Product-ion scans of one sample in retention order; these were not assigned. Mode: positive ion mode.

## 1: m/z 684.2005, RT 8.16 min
**dominant [> 60 %]** 684.201
**major [25–60 %]** 429.089
**minor [5–25 %]** 355.070 341.018 221.084
**trace [≤ 5 %]** 489.052 475.003 400.985 359.029 324.986 295.105 281.052 266.999 225.044 207.032 149.045 147.066 73.049

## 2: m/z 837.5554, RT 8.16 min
**dominant [> 60 %]** 778.606
**major [25–60 %]** 654.614
**minor [5–25 %]** 643.524
**trace [≤ 5 %]** 834.995

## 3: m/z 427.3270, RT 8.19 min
**dominant [> 60 %]** 427.327
**major [25–60 %]** 418.322
**minor [5–25 %]** 344.981 264.270 262.980 217.024 162.952
**trace [≤ 5 %]** 104.997

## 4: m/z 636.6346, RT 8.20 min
**dominant [> 60 %]** 636.641
**major [25–60 %]** 618.622 601.514 264.265
**minor [5–25 %]** 618.588 600.634 554.472 337.274 312.326 266.277 252.265 59.065
**trace [≤ 5 %]** 600.610 554.496 554.445 339.288 133.105

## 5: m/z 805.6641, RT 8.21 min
**dominant [> 60 %]** 805.660
**major [25–60 %]** 643.522
**minor [5–25 %]** 788.526 780.653 264.275 184.071 59.063
**trace [≤ 5 %]** 330.277 264.259 186.077 184.084 59.077

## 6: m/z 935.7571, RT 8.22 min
**dominant [> 60 %]** 877.687
**major [25–60 %]** 837.678
**minor [5–25 %]** 876.669 853.655 184.074
**trace [≤ 5 %]** 915.679 905.659 882.748 879.732 878.682 875.681 873.645 838.677 821.675 815.687 794.581 778.607 553.463

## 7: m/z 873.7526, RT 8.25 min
**dominant [> 60 %]** 815.695
**minor [5–25 %]** 873.748 184.073

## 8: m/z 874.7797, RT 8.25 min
**dominant [> 60 %]** 816.698
**major [25–60 %]** 815.586
**minor [5–25 %]** 815.693 689.641 184.073
**trace [≤ 5 %]** 798.700 691.605 669.608 601.514 577.522 327.078 185.076

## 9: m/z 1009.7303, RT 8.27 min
**dominant [> 60 %]** 815.696
**major [25–60 %]** 1009.723
**minor [5–25 %]** 184.073
**trace [≤ 5 %]** 949.648 797.682

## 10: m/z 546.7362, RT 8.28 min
**dominant [> 60 %]** 529.456
**major [25–60 %]** 276.173
**minor [5–25 %]** 529.489 528.507 487.454 315.289 261.152 234.159 221.122 219.179 203.111 177.087 167.069 165.047
**trace [≤ 5 %]** 219.110 217.160 71.090 57.073

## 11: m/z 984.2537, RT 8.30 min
**dominant [> 60 %]** 984.251
**minor [5–25 %]** 447.117 446.119 445.120 431.086 429.088 373.099 372.102 371.101 357.068 356.070 355.070
**trace [≤ 5 %]** 521.135 430.089 343.016 342.019 341.017 281.051

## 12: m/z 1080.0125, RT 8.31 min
**dominant [> 60 %]** 549.506 548.503 475.415
**major [25–60 %]** 476.419 419.352
**minor [5–25 %]** 532.478 531.476 420.355
**trace [≤ 5 %]** 167.071 149.061

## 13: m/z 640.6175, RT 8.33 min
**dominant [> 60 %]** 640.623
**major [25–60 %]** 622.611 605.536
**minor [5–25 %]** 604.562 341.300 339.287 318.300 195.038
**trace [≤ 5 %]** 623.558 604.611 565.080 343.303 341.284 340.301 338.291 282.284 272.259 236.241

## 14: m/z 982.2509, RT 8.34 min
**dominant [> 60 %]** 982.254
**major [25–60 %]** 371.101
**minor [5–25 %]** 445.120 429.088 355.069 341.018 281.051
**trace [≤ 5 %]** 979.097 595.132 521.117 519.139 503.107 415.035 359.028 299.061 297.082 266.999 223.063

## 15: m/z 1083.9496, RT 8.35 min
**dominant [> 60 %]** 553.460
**minor [5–25 %]** 1066.731 1023.687 1021.744 851.715
**trace [≤ 5 %]** 1064.690 1053.227 1027.449 1024.685 1023.631 977.657 941.657 903.696 849.598 848.936 837.659 553.517 59.064

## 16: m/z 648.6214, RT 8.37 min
**dominant [> 60 %]** 648.624
**major [25–60 %]** 630.612
**minor [5–25 %]** 612.600 266.288
**trace [≤ 5 %]** 630.656 630.555 586.271 302.305 284.298 282.271 264.269 81.071

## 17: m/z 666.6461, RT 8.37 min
**dominant [> 60 %]** 666.638 631.563
**minor [5–25 %]** 649.561 648.632 630.619 369.344 337.272 59.064
**trace [≤ 5 %]** 649.629 630.541 590.590 342.306 341.300 300.296 264.270 263.245 135.116

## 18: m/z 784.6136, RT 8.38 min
**dominant [> 60 %]** 784.606
**minor [5–25 %]** 643.594 448.355 337.273 184.073
**trace [≤ 5 %]** 767.635 766.636 749.484 726.501 724.535 522.388 460.286 363.365 350.378 306.287 283.279 191.103

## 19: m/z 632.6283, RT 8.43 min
**dominant [> 60 %]** 632.628
**major [25–60 %]** 264.268
**minor [5–25 %]** 282.281
**trace [≤ 5 %]** 630.581 614.634 614.611 602.618 446.363 438.174 430.363 429.382 368.401 368.374 252.271

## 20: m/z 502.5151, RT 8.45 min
**dominant [> 60 %]** 502.521
**major [25–60 %]** 107.071
**minor [5–25 %]** 485.499 485.481 485.345 467.423 467.394 303.286 289.276 89.066
**trace [≤ 5 %]** 485.263 469.261 441.992 286.155 195.124 113.058

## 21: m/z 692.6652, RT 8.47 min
**dominant [> 60 %]** 692.662
**minor [5–25 %]** 657.548 59.063
**trace [≤ 5 %]** 675.573 674.638 657.360 634.639 619.534 616.605 577.534 577.507 498.419 498.283 369.351 339.289 319.263 280.264 262.246

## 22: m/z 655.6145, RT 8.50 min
**dominant [> 60 %]** 637.626
**major [25–60 %]** 550.484 59.064
**minor [5–25 %]** 620.567 619.621 578.523 410.338 409.335 384.322 383.327 383.305 382.301 381.296 300.286 282.279 265.268 264.267 60.049

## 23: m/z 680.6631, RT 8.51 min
**dominant [> 60 %]** 680.661
**minor [5–25 %]** 663.450 604.603 59.064
**trace [≤ 5 %]** 678.470 662.635 622.609 607.386 586.592 551.324 519.445 495.263 491.405 463.373 383.313 381.300 369.355 264.264

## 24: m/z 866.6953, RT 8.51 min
**dominant [> 60 %]** 866.688
**major [25–60 %]** 672.614
**minor [5–25 %]** 849.676 807.635 671.607 184.073
**trace [≤ 5 %]** 808.575 806.589 804.452 785.327 741.281 579.535 441.286 217.016 184.094

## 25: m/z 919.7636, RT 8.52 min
**dominant [> 60 %]** 919.760
**minor [5–25 %]** 916.768 837.676 834.703 736.616 725.536
**trace [≤ 5 %]** 901.695 863.514 863.501 860.618 860.588 859.556 857.651 778.611 777.622 670.598 645.587 59.063

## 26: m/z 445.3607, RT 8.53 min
**dominant [> 60 %]** 445.359
**major [25–60 %]** 429.095 387.100 384.959 195.035
**minor [5–25 %]** 417.372 341.002 340.979 302.952 251.084 139.081
**trace [≤ 5 %]** 139.074 89.060

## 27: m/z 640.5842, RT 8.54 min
**dominant [> 60 %]** 605.548
**minor [5–25 %]** 640.585 341.304 339.288
**trace [≤ 5 %]** 623.558

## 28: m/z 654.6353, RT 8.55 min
**dominant [> 60 %]** 654.634
**major [25–60 %]** 636.622
**minor [5–25 %]** 644.598 619.556 549.491 381.301
**trace [≤ 5 %]** 636.665 618.624 596.426 581.256 581.242 437.370 383.317 355.300 355.284 300.284 282.283 264.265

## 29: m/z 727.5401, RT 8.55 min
**dominant [> 60 %]** 645.536
**major [25–60 %]** 645.590
**minor [5–25 %]** 670.600 667.487 667.470 359.217
**trace [≤ 5 %]** 688.039 686.538 686.426 644.584 580.531 327.236 195.032

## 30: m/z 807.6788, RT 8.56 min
**dominant [> 60 %]** 807.674
**minor [5–25 %]** 747.591 747.564 725.560 645.535 59.063
**trace [≤ 5 %]** 772.638 747.633 744.453 722.459 714.323 710.317 701.503 687.510 645.598 645.574 508.369 184.076

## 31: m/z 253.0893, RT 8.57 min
**dominant [> 60 %]** 195.035 116.968
**major [25–60 %]** 59.063
**minor [5–25 %]** 253.089 134.979
**trace [≤ 5 %]** 177.026 159.017 152.990 114.954 92.934 88.936 59.090

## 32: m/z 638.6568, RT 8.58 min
**dominant [> 60 %]** 621.307 603.533
**major [25–60 %]** 339.291
**minor [5–25 %]** 621.609 620.596 603.626 603.579 565.253 453.126 264.278 223.053 59.062
**trace [≤ 5 %]** 603.598 509.180 271.199 266.283

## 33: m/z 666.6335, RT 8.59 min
**dominant [> 60 %]** 631.560
**minor [5–25 %]** 367.317 339.289
**trace [≤ 5 %]** 649.566 648.622 632.170 629.550 369.363 369.348 365.306 341.301 265.248 264.270

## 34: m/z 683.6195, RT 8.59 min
**dominant [> 60 %]** 59.064
**minor [5–25 %]** 681.381 631.563 610.396 579.535 409.327 386.319 195.038 60.068
**trace [≤ 5 %]** 681.514 623.311 371.367 370.356 294.996 60.059

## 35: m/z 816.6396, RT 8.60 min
**dominant [> 60 %]** 816.643
**major [25–60 %]** 195.037
**minor [5–25 %]** 758.571 675.622 184.072
**trace [≤ 5 %]** 758.596 654.659 577.509 116.966 114.950

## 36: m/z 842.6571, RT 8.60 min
**dominant [> 60 %]** 842.648 195.034
**minor [5–25 %]** 784.565
**trace [≤ 5 %]** 825.727 825.021 782.477 701.625 648.598 631.003 630.615 237.088 184.070 134.976 116.968 59.063

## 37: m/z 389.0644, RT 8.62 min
**dominant [> 60 %]** 195.036
**major [25–60 %]** 116.969
**minor [5–25 %]** 389.070 371.055 134.980
**trace [≤ 5 %]** 329.004 302.978 263.023 152.990

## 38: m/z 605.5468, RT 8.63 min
**dominant [> 60 %]** 605.546 217.017
**major [25–60 %]** 411.045
**minor [5–25 %]** 563.383 59.063
**trace [≤ 5 %]** 533.071 399.240 279.116 254.268 223.052 217.102 109.118 95.084 81.072

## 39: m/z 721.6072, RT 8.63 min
**dominant [> 60 %]** 721.606
**major [25–60 %]** 59.064
**minor [5–25 %]** 645.642 580.528 451.224 370.355 369.342
**trace [≤ 5 %]** 353.219 335.227 321.213 195.032

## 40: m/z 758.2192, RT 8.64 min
**dominant [> 60 %]** 758.217
**major [25–60 %]** 281.052
**minor [5–25 %]** 503.107 429.088 415.036 355.070 341.018 299.062 221.085
**trace [≤ 5 %]** 755.785 475.004 359.029 326.966 295.104 266.999 207.033 149.045 147.066

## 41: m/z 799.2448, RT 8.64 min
**dominant [> 60 %]** 799.243
**minor [5–25 %]** 411.046 217.018 59.064
**trace [≤ 5 %]** 796.684 605.073 587.057

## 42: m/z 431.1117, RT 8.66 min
**dominant [> 60 %]** 237.084 195.034
**minor [5–25 %]** 431.109 134.977 116.969
**trace [≤ 5 %]** 152.996

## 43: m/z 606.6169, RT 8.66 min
**dominant [> 60 %]** 606.611
**major [25–60 %]** 588.602 266.283
**minor [5–25 %]** 340.358
**trace [≤ 5 %]** 604.675 589.580 412.046 411.036 284.293 218.022 217.020

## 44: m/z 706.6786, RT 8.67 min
**dominant [> 60 %]** 706.677
**minor [5–25 %]** 59.064
**trace [≤ 5 %]** 689.579 689.559 671.557 648.623 630.619 601.524 573.485 545.448 463.377 435.349 411.344 409.330 407.315 333.276 262.253

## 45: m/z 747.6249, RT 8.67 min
**dominant [> 60 %]** 459.298
**major [25–60 %]** 630.615 433.351 403.239 347.173 59.062
**minor [5–25 %]** 630.639 630.627 630.587 459.326 451.353 262.247 233.159 159.076
**trace [≤ 5 %]** 369.352 235.047 177.090 83.052

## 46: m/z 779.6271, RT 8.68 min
**dominant [> 60 %]** 779.624
**minor [5–25 %]** 762.640 744.631 744.601 474.329
**trace [≤ 5 %]** 743.459 732.600 726.613 721.393 714.581 711.560 702.602 492.332 491.342 372.104 222.050 193.016 59.063

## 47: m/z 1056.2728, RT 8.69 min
**dominant [> 60 %]** 1056.268
**minor [5–25 %]** 445.117 429.087 371.100 355.068 341.016
**trace [≤ 5 %]** 1052.881 593.154 519.135 503.103 415.035 359.026 299.061 297.081 281.049 266.999 223.063

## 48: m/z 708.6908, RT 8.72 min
**dominant [> 60 %]** 708.690
**major [25–60 %]** 667.332
**minor [5–25 %]** 667.232 59.064
**trace [≤ 5 %]** 691.483 673.620 673.558 667.375 659.574 651.203 645.639 593.562 579.555 579.533 549.477 412.350 334.275 263.235

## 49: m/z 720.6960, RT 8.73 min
**dominant [> 60 %]** 720.693
**minor [5–25 %]** 703.482 644.633 579.529 59.063
**trace [≤ 5 %]** 718.382 703.525 660.631 660.607 644.663 605.541 579.562 371.366 369.359 369.343 239.131 184.071 95.094

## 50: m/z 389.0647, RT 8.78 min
**dominant [> 60 %]** 195.037
**major [25–60 %]** 116.968
**minor [5–25 %]** 389.064 371.054
**trace [≤ 5 %]** 345.023 328.990 311.001 152.989 134.979

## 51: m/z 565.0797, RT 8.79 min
**dominant [> 60 %]** 371.054
**major [25–60 %]** 195.035
**minor [5–25 %]** 565.087 353.042 329.005 310.997 268.951
**trace [≤ 5 %]** 460.970 294.998 252.957 159.014 116.969

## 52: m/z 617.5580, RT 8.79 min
**dominant [> 60 %]** 617.556
**major [25–60 %]** 59.063
**trace [≤ 5 %]** 558.162 530.453 499.164 499.154 369.336

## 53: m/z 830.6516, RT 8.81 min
**dominant [> 60 %]** 830.658 689.641
**major [25–60 %]** 195.036
**trace [≤ 5 %]** 771.486 770.604 726.550 668.679 618.614 618.003 515.908 395.385 369.343 184.072 116.967

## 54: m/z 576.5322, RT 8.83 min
**dominant [> 60 %]** 576.532 503.446 447.381
**major [25–60 %]** 149.060
**minor [5–25 %]** 167.068 107.051
**trace [≤ 5 %]** 559.527 559.511 541.357 339.254 205.123 163.109 121.065

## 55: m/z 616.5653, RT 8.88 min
**dominant [> 60 %]** 529.459
**major [25–60 %]** 369.349
**minor [5–25 %]** 599.551 599.525 557.169 557.153 487.459 393.374 219.174
**trace [≤ 5 %]** 599.449 557.203 487.442 235.170 175.148 161.130 141.091 135.118 123.082

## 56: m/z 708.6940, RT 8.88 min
**dominant [> 60 %]** 708.694
**minor [5–25 %]** 59.064
**trace [≤ 5 %]** 706.441 706.420 706.390 690.681 673.594 667.234 650.635 632.631 547.482 519.443 491.408 465.393 437.357 411.358 411.339 264.271

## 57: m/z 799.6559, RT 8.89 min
**dominant [> 60 %]** 411.047 217.017
**major [25–60 %]** 605.072
**minor [5–25 %]** 695.619 587.053 526.379 412.038 184.074 59.063
**trace [≤ 5 %]** 781.095 606.064 605.522 429.247 393.025 265.248 195.037

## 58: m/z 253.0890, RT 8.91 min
**dominant [> 60 %]** 195.036 116.968
**major [25–60 %]** 59.063
**minor [5–25 %]** 253.093 134.978
**trace [≤ 5 %]** 159.013 152.987 114.954 88.940 59.091

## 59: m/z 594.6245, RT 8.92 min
**dominant [> 60 %]** 577.581
**major [25–60 %]** 594.631 559.573 254.281
**minor [5–25 %]** 577.604 187.019 127.157
**trace [≤ 5 %]** 59.064

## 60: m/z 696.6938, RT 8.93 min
**dominant [> 60 %]** 369.350
**major [25–60 %]** 696.698 581.538
**minor [5–25 %]** 679.561 311.222 293.210 59.063
**trace [≤ 5 %]** 579.532 381.312 259.242 243.207 233.226 219.216 217.194 179.178 161.134 149.131 147.117

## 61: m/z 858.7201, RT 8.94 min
**dominant [> 60 %]** 858.725
**minor [5–25 %]** 841.694 184.072
**trace [≤ 5 %]** 823.686 823.585 798.461 793.566 613.478 601.515 599.498 585.455 575.505 561.459 559.436 549.491 547.470 521.445 397.379

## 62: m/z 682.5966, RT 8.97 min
**dominant [> 60 %]** 682.593
**major [25–60 %]** 672.620 577.516 409.328 385.344 383.315
**minor [5–25 %]** 665.455 664.654 523.473 411.340
**trace [≤ 5 %]** 665.477 664.705 609.379 552.335 521.458 496.259 437.362 381.294

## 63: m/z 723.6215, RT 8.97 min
**dominant [> 60 %]** 706.497
**major [25–60 %]** 723.628 632.642
**minor [5–25 %]** 706.445 682.364 650.631 647.654 608.564 580.360 369.372 59.069 59.063
**trace [≤ 5 %]** 706.583

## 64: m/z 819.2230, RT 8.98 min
**dominant [> 60 %]** 819.221
**minor [5–25 %]** 801.692 672.626 356.076 355.082 355.060 281.046
**trace [≤ 5 %]** 673.647 671.009 416.037 282.053 217.024 195.036 59.062

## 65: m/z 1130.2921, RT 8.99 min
**dominant [> 60 %]** 1130.290
**minor [5–25 %]** 445.120 429.088 371.101 355.070
**trace [≤ 5 %]** 593.158 519.137 503.105 415.036 359.028 341.017 299.060 297.082 281.051 267.000 223.064

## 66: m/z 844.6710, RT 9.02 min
**dominant [> 60 %]** 844.671 195.037
**minor [5–25 %]** 827.712
**trace [≤ 5 %]** 826.735 786.603 703.661 650.639 632.627 599.503 571.466 549.506 549.487 545.446 264.267 237.080 184.072 134.980 116.968

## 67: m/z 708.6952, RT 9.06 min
**dominant [> 60 %]** 708.693
**minor [5–25 %]** 575.504 549.487 437.361 435.345 411.347 409.331 59.063
**trace [≤ 5 %]** 673.595 650.644 647.453 632.628 603.527 521.455 463.375 407.313 385.349 264.267

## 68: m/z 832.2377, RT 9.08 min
**dominant [> 60 %]** 832.236
**major [25–60 %]** 355.070
**minor [5–25 %]** 577.125 503.107 429.089 415.037 341.018 281.052 221.085
**trace [≤ 5 %]** 829.565 815.210 489.055 400.985 299.062 295.103 267.000 207.033 147.066

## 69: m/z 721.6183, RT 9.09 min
**dominant [> 60 %]** 59.064
**major [25–60 %]** 635.643 451.214 397.276
**minor [5–25 %]** 719.337 719.238 704.640 686.606 686.590 653.662 617.648 580.526 370.353 369.353 337.266 260.246 215.171

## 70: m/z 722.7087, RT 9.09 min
**dominant [> 60 %]** 722.709
**minor [5–25 %]** 59.063
**trace [≤ 5 %]** 720.382 705.531 704.683 664.662 664.638 646.642 628.629 607.567 505.422 491.407 463.383 425.361 369.351 278.279

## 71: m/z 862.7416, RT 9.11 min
**dominant [> 60 %]** 862.740 827.707
**minor [5–25 %]** 845.713 809.702 781.634 599.498 575.495 573.491 571.465 565.469 551.500 549.487 261.225
**trace [≤ 5 %]** 591.491 577.509 547.468 545.457 313.273

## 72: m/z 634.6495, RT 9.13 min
**dominant [> 60 %]** 634.644
**major [25–60 %]** 616.636
**minor [5–25 %]** 368.388 266.284
**trace [≤ 5 %]** 617.609 617.310 284.299 264.267 95.086 59.064

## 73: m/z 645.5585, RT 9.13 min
**dominant [> 60 %]** 369.351
**major [25–60 %]** 645.557
**minor [5–25 %]** 367.333
**trace [≤ 5 %]** 369.280 299.282 287.276 277.218 259.246 243.206 229.197 203.182 191.183 189.163 175.148 161.134 149.133 147.117 135.119

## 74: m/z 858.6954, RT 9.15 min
**dominant [> 60 %]** 858.692 195.036
**minor [5–25 %]** 841.680 116.969
**trace [≤ 5 %]** 823.698 798.457 793.524 775.549 763.492 646.653 628.653 601.542 601.510 599.500 585.443 573.476 196.042 184.072

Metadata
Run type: pooled QC
Method: positive ion mode
Project: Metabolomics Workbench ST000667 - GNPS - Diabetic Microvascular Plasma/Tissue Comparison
